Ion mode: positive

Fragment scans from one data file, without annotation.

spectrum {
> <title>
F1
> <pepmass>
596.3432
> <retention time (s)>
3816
Ion m/z | Rel. Int.
596.343 | 100
}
